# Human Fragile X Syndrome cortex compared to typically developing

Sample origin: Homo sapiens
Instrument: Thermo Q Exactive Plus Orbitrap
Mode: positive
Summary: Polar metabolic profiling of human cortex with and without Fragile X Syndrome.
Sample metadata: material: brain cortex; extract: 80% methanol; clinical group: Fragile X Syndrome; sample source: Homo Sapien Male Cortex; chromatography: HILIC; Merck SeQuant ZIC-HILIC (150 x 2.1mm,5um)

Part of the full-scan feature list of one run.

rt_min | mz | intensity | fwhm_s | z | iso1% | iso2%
4.72 | 115.072 | 2.5e5 | 26 | - | - | -
4.72 | 152.022 | 1.9e5 | 23 | - | - | -
4.72 | 421.137 | 6.0e4 | 12 | - | - | -
4.74 | 114.080 | 5.9e5 | 6 | - | - | -
4.74 | 119.086 | 5.3e5 | 12 | - | - | -
4.74 | 210.050 | 4.4e5 | 27 | 1 | 25 | -
4.74 | 120.074 | 1.7e5 | 17 | - | - | -
4.74 | 132.089 | 1.0e5 | 177 | - | - | -
4.74 | 119.073 | 9.1e4 | 14 | - | - | -
4.74 | 226.082 | 8.7e4 | 13 | - | - | -
4.74 | 83.086 | 7.1e4 | 17 | - | - | -
4.76 | 166.077 | 1.7e5 | 17 | - | - | -
4.76 | 211.105 | 1.2e5 | 14 | - | - | -
4.76 | 121.065 | 1.1e5 | 26 | - | - | -
4.76 | 161.096 | 9.9e4 | 24 | - | - | -
4.76 | 107.071 | 9.0e4 | 178 | - | - | -
4.79 | 172.112 | 5.8e5 | 10 | - | - | -
4.79 | 159.027 | 5.6e5 | 6 | - | - | -
4.79 | 289.047 | 5.3e5 | 6 | - | - | -
4.79 | 120.076 | 5.2e5 | 12 | - | - | -
4.79 | 114.053 | 4.6e5 | 6 | - | - | -
4.79 | 137.107 | 3.7e5 | 9 | - | - | -
4.79 | 122.088 | 2.7e5 | 16 | - | - | -
4.79 | 94.066 | 2.3e5 | 6 | - | - | -
4.79 | 143.118 | 2.1e5 | 14 | - | - | -
4.79 | 217.014 | 2.0e5 | 9 | - | - | -
4.79 | 122.097 | 1.5e5 | 30 | - | - | -
4.79 | 166.063 | 1.2e5 | 14 | - | - | -
4.79 | 99.092 | 1.2e5 | 24 | - | - | -
4.79 | 117.102 | 1.0e5 | 40 | - | - | -
4.81 | 120.077 | 5.6e5 | 14 | - | - | -
4.81 | 97.076 | 3.3e5 | 133 | - | - | -
4.81 | 102.047 | 2.2e5 | 14 | - | - | -
4.81 | 77.039 | 1.1e5 | 16 | - | - | -
4.81 | 232.191 | 1.0e5 | 12 | - | - | -
4.81 | 268.127 | 9.9e4 | 47 | - | - | -
4.81 | 120.124 | 9.5e4 | 13 | - | - | -
4.84 | 107.049 | 6.1e5 | 13 | - | - | -
4.84 | 121.078 | 2.4e5 | 22 | - | - | -
4.84 | 267.058 | 2.0e5 | 16 | - | - | -
4.84 | 193.095 | 1.5e5 | 19 | - | - | -
4.84 | 212.105 | 1.4e5 | 6 | - | - | -
4.84 | 98.060 | 8.2e4 | 23 | - | - | -
4.84 | 269.074 | 7.5e4 | 6 | - | - | -
4.84 | 251.200 | 4.7e4 | 30 | - | - | -
4.86 | 255.145 | 6.1e5 | 24 | 1 | 17 | -
4.86 | 146.081 | 3.4e5 | 42 | - | - | -
4.86 | 167.083 | 3.3e5 | 14 | - | - | -
4.86 | 93.070 | 2.5e5 | 16 | - | - | -
4.86 | 190.086 | 2.0e5 | 14 | - | - | -
4.86 | 144.081 | 1.9e5 | 16 | - | - | -
4.86 | 230.158 | 1.6e5 | 23 | - | - | -
4.86 | 148.076 | 1.4e5 | 10 | - | - | -
4.86 | 147.065 | 1.2e5 | 40 | - | - | -
4.86 | 134.081 | 1.2e5 | 10 | - | - | -
4.86 | 79.055 | 1.1e5 | 22 | - | - | -
4.86 | 404.218 | 1.0e5 | 10 | - | - | -
4.86 | 165.076 | 1.0e5 | 10 | - | - | -
4.86 | 226.024 | 9.5e4 | 27 | - | - | -
4.86 | 227.101 | 6.6e4 | 12 | - | - | -
4.88 | 298.114 | 3.6e5 | 24 | - | - | -
4.88 | 158.118 | 2.9e5 | 24 | - | - | -
4.88 | 454.120 | 2.5e5 | 14 | - | - | -
4.88 | 105.070 | 1.7e5 | 19 | - | - | -
4.88 | 284.143 | 1.3e5 | 37 | - | - | -
4.88 | 200.092 | 1.3e5 | 36 | - | - | -
4.88 | 213.094 | 1.2e5 | 53 | - | - | -
4.88 | 156.077 | 1.1e5 | 17 | - | - | -
4.88 | 449.009 | 1.0e5 | 7 | - | - | -
4.88 | 213.087 | 8.8e4 | 16 | - | - | -
4.88 | 304.212 | 7.5e4 | 12 | - | - | -
4.88 | 126.055 | 7.2e4 | 9 | - | - | -
4.88 | 205.064 | 6.9e4 | 7 | - | - | -
4.91 | 120.077 | 4.6e5 | 9 | - | - | -
4.91 | 166.080 | 4.2e5 | 19 | - | - | -
4.91 | 250.105 | 3.8e5 | 19 | - | - | -
4.91 | 175.108 | 3.3e5 | 22 | - | - | -
4.91 | 108.045 | 2.6e5 | 13 | - | - | -
4.91 | 405.180 | 1.7e5 | 23 | - | - | -
4.91 | 283.128 | 1.2e5 | 29 | - | - | -
4.91 | 120.095 | 1.1e5 | 22 | - | - | -
4.91 | 166.108 | 1.1e5 | 13 | - | - | -
4.91 | 313.175 | 1.0e5 | 16 | - | - | -
4.91 | 244.063 | 9.6e4 | 10 | - | - | -
4.91 | 536.394 | 9.1e4 | 13 | - | - | -
4.91 | 245.077 | 7.9e4 | 16 | - | - | -
4.91 | 199.169 | 4.9e4 | 13 | - | - | -
4.93 | 119.035 | 5.9e5 | 6 | - | - | -
4.93 | 132.066 | 5.3e5 | 37 | - | - | -
4.93 | 119.086 | 4.6e5 | 13 | - | - | -
4.93 | 98.097 | 3.3e5 | 73 | - | - | -
4.93 | 114.111 | 2.8e5 | 174 | - | - | -
4.93 | 232.064 | 1.2e5 | 19 | - | - | -
4.93 | 253.118 | 1.0e5 | 41 | - | - | -
4.93 | 271.143 | 6.5e4 | 12 | - | - | -
4.96 | 82.066 | 1.0e5 | 23 | - | - | -
4.96 | 188.130 | 7.2e4 | 114 | - | - | -
4.96 | 95.086 | 6.4e4 | 10 | - | - | -
4.98 | 180.032 | 2.9e5 | 19 | - | - | -
4.98 | 113.071 | 9.1e4 | 9 | - | - | -
